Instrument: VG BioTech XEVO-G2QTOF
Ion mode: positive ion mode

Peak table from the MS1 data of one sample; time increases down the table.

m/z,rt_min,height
145.955,13.37,2.1e2
200.973,13.37,1.9e2
117.935,13.37,1.9e2
169.964,13.38,1.8e2
163.938,13.38,1.7e2
148.976,13.38,1.4e2
114.971,13.38,1.3e2
180.990,13.38,1.3e2
276.889,13.38,1.2e2
186.981,13.40,2.2e2
275.892,13.40,1.6e2
99.968,13.40,1.2e2
146.929,13.41,1.5e2
193.931,13.41,1.1e2
145.933,13.42,1.7e2
172.957,13.42,1.4e2
97.966,13.45,3.1e2
182.963,13.45,2.4e2
202.953,13.45,2.7e2
199.986,13.45,1.6e2
147.931,13.45,1.4e2
142.989,13.45,1.2e2
186.985,13.46,1.8e2
242.891,13.46,1.3e2
114.971,13.46,1.3e2
111.019,13.47,1.2e2
107.950,13.48,1.4e2
182.959,13.48,1.2e2
156.964,13.48,2.2e2
241.884,13.49,1.7e2
112.954,13.49,1.2e2
145.957,13.50,1.3e2
145.954,13.50,1.9e2
180.988,13.50,1.3e2
142.967,13.51,1.8e2
140.992,13.52,1.8e2
187.958,13.52,1.4e2
161.969,13.52,1.4e2
169.963,13.52,1.3e2
145.929,13.52,3.0e2
258.883,13.52,1.6e2
202.950,13.53,2.1e2
136.952,13.54,2.1e2
96.963,13.54,1.7e2
263.866,13.54,1.3e2
169.973,13.54,1.3e2
183.988,13.54,1.1e2
276.896,13.55,1.7e2
147.929,13.55,1.2e2
258.890,13.56,1.7e2
157.999,13.56,1.4e2
154.968,13.59,2.0e2
89.507,13.59,1.5e2
131.971,13.60,1.2e2
246.862,13.60,1.1e2
137.964,13.61,1.2e2
161.969,13.61,1.2e2
164.949,13.61,1.2e2
172.976,13.61,1.6e2
145.957,13.61,1.5e2
111.966,13.61,1.4e2
140.996,13.62,1.6e2
163.940,13.62,3.5e2
114.971,13.63,1.6e2
182.965,13.63,1.5e2
241.887,13.63,1.8e2
161.964,13.63,1.4e2
169.976,13.64,1.5e2
100.935,13.64,1.2e2
199.989,13.65,1.4e2
110.021,13.65,1.1e2
163.942,13.66,3.4e2
182.961,13.66,2.0e2
145.949,13.66,1.5e2
117.935,13.66,2.7e2
258.893,13.66,1.2e2
180.988,13.67,1.2e2
191.936,13.67,1.1e2
200.969,13.68,1.3e2
107.950,13.69,2.1e2
258.887,13.70,2.0e2
131.930,13.70,1.4e2
169.965,13.70,1.6e2
186.985,13.71,1.3e2
183.992,13.71,1.2e2
186.977,13.72,1.4e2
145.953,13.74,2.2e2
97.969,13.75,3.3e2
182.960,13.75,2.3e2
187.957,13.75,1.3e2
136.954,13.76,3.0e2
156.964,13.76,1.2e2
235.870,13.77,1.5e2
100.931,13.77,1.2e2
116.947,13.77,1.1e2
258.888,13.77,1.8e2
140.996,13.77,1.6e2
246.866,13.77,1.5e2
163.940,13.78,4.1e2
164.946,13.78,1.9e2
186.983,13.78,1.7e2
172.976,13.78,1.2e2
145.959,13.79,1.2e2
147.932,13.80,1.2e2
158.003,13.80,1.2e2
186.988,13.80,1.2e2
258.884,13.80,2.3e2
161.969,13.81,1.6e2
164.951,13.82,2.4e2
112.956,13.82,1.2e2
160.964,13.82,1.2e2
154.993,13.83,1.1e2
154.968,13.84,1.9e2
131.930,13.84,1.7e2
184.989,13.84,2.0e2
202.954,13.84,1.4e2
186.981,13.84,1.1e2
100.932,13.86,1.6e2
154.990,13.86,1.4e2
142.957,13.87,2.5e2
164.947,13.90,2.5e2
154.965,13.90,2.1e2
143.965,13.90,1.8e2
182.965,13.91,2.0e2
287.890,13.92,1.1e2
145.954,13.93,2.3e2
187.967,13.94,1.1e2
147.939,13.94,1.1e2
172.956,13.94,1.1e2
154.988,13.95,1.4e2
186.981,13.95,1.6e2
169.975,13.95,1.1e2
182.960,13.96,1.9e2
156.965,13.96,1.7e2
235.871,13.96,1.1e2
145.929,13.97,2.3e2
263.859,13.97,1.5e2
182.967,13.99,1.1e2
143.954,14.00,1.8e2
131.929,14.00,1.6e2
142.958,14.02,3.0e2
241.886,14.02,1.8e2
186.981,14.02,1.1e2
74.951,14.02,1.1e2
96.961,14.05,1.3e2
184.983,14.06,2.0e2
142.965,14.07,2.3e2
140.994,14.07,1.2e2
164.950,14.07,1.6e2
187.967,14.07,1.2e2
146.939,14.08,2.5e2
154.967,14.08,2.2e2
163.935,14.09,3.0e2
100.929,14.10,1.7e2
107.950,14.11,2.7e2
184.987,14.11,2.7e2
182.959,14.12,1.8e2
146.937,14.14,3.4e2
142.957,14.14,2.4e2
187.961,14.14,1.8e2
156.967,14.15,2.7e2
147.933,14.15,1.3e2
139.961,14.16,3.3e2
142.964,14.16,1.8e2
145.954,14.17,1.8e2
304.893,14.17,1.2e2
161.965,14.18,1.3e2
154.966,14.20,2.1e2
258.884,14.20,1.5e2
133.950,14.21,1.1e2
143.958,14.21,3.3e2
128.971,14.22,1.2e2
107.950,14.22,2.6e2
184.987,14.22,2.3e2
145.929,14.23,3.9e2
139.963,14.23,2.9e2
96.960,14.23,1.7e2
97.972,14.23,2.1e2
171.148,14.23,1.4e2
116.945,14.23,1.2e2
142.964,14.24,1.8e2
145.958,14.25,1.3e2
164.950,14.25,1.1e2
136.954,14.26,2.3e2
114.970,14.26,1.6e2
131.971,14.26,1.3e2
140.961,14.27,1.3e2
147.931,14.27,1.2e2
156.961,14.27,1.2e2
154.964,14.28,1.5e2
140.996,14.28,1.2e2
142.961,14.29,3.0e2
186.981,14.29,1.1e2
182.957,14.30,1.8e2
145.933,14.30,3.0e2
100.929,14.31,1.4e2
164.950,14.31,1.2e2
156.971,14.31,1.2e2
139.966,14.32,1.8e2
97.966,14.32,1.8e2
171.994,14.32,1.9e2
182.962,14.32,1.5e2
258.887,14.33,1.4e2
117.933,14.35,4.0e2
184.982,14.36,1.7e2
158.005,14.36,1.2e2
156.967,14.37,1.6e2
186.980,14.37,1.2e2
142.122,14.38,1.1e2
136.949,14.39,1.7e2
89.938,14.39,1.1e2
107.952,14.39,2.3e2
156.962,14.39,1.3e2
146.939,14.40,1.9e2
128.969,14.40,1.1e2
107.950,14.40,3.2e2
169.976,14.40,1.2e2
184.982,14.41,2.1e2
182.987,14.41,3.1e2
158.005,14.43,1.2e2
182.963,14.44,2.0e2
142.956,14.44,1.3e2
97.969,14.45,2.0e2
156.962,14.45,1.8e2
164.943,14.45,1.4e2
186.980,14.46,1.2e2
182.986,14.47,3.9e2
139.960,14.47,2.4e2
145.931,14.48,3.0e2
100.934,14.48,1.2e2
142.958,14.51,2.0e2
202.952,14.51,2.1e2
97.972,14.51,1.3e2
184.984,14.52,2.5e2
186.986,14.52,1.3e2
140.993,14.54,1.3e2
139.961,14.54,3.3e2
161.970,14.54,1.9e2
142.963,14.55,2.0e2
202.952,14.55,1.1e2
171.990,14.56,1.3e2
143.958,14.56,4.1e2
136.955,14.56,1.6e2
187.960,14.57,1.6e2
146.936,14.58,1.6e2
147.932,14.58,1.4e2
145.954,14.58,1.4e2
117.933,14.59,3.1e2
142.959,14.59,2.6e2
149.929,14.59,1.3e2
156.968,14.59,1.6e2
128.970,14.59,1.2e2
97.967,14.60,3.6e2
182.960,14.61,1.1e2
202.953,14.61,1.1e2
117.938,14.62,2.1e2
156.964,14.62,1.3e2
148.975,14.63,1.5e2
140.994,14.63,1.1e2
117.935,14.67,3.1e2
143.957,14.67,3.0e2
161.968,14.67,1.5e2
159.965,14.68,4.0e2
143.960,14.68,3.0e2
169.977,14.68,1.4e2
153.127,14.69,1.3e2
223.065,14.69,1.3e2
156.966,14.69,2.2e2
182.961,14.69,1.2e2
96.962,14.70,2.4e2
89.938,14.70,1.4e2
187.962,14.70,1.1e2
136.950,14.71,1.8e2
147.930,14.71,1.1e2
142.118,14.71,1.1e2
171.148,14.72,1.2e2
171.991,14.73,1.2e2
145.929,14.74,3.1e2
139.963,14.74,2.6e2
184.985,14.74,3.4e2
281.049,14.75,1.2e2
145.948,14.75,1.2e2
186.982,14.76,1.3e2
100.930,14.76,1.1e2
297.076,14.77,1.3e2
96.959,14.77,1.9e2
139.960,14.78,1.4e2
143.956,14.82,3.2e2
258.882,14.83,1.3e2
145.926,14.84,2.2e2
163.938,14.84,3.5e2
100.933,14.84,1.1e2
184.981,14.84,1.1e2
117.934,14.85,3.4e2
149.934,14.85,1.3e2
153.126,14.85,1.5e2
143.960,14.87,3.7e2
187.961,14.87,1.3e2
96.962,14.87,1.4e2
131.963,14.87,1.2e2
97.969,14.88,2.1e2
223.066,14.88,1.1e2
146.938,14.89,1.5e2
142.966,14.91,1.2e2
156.965,14.92,2.4e2
202.954,14.92,1.4e2
133.948,14.92,1.2e2
303.887,14.92,1.2e2
107.949,14.93,2.7e2
89.939,14.93,1.1e2
146.936,14.97,2.0e2
241.883,14.97,1.8e2
184.990,14.97,1.6e2
142.963,14.98,2.1e2
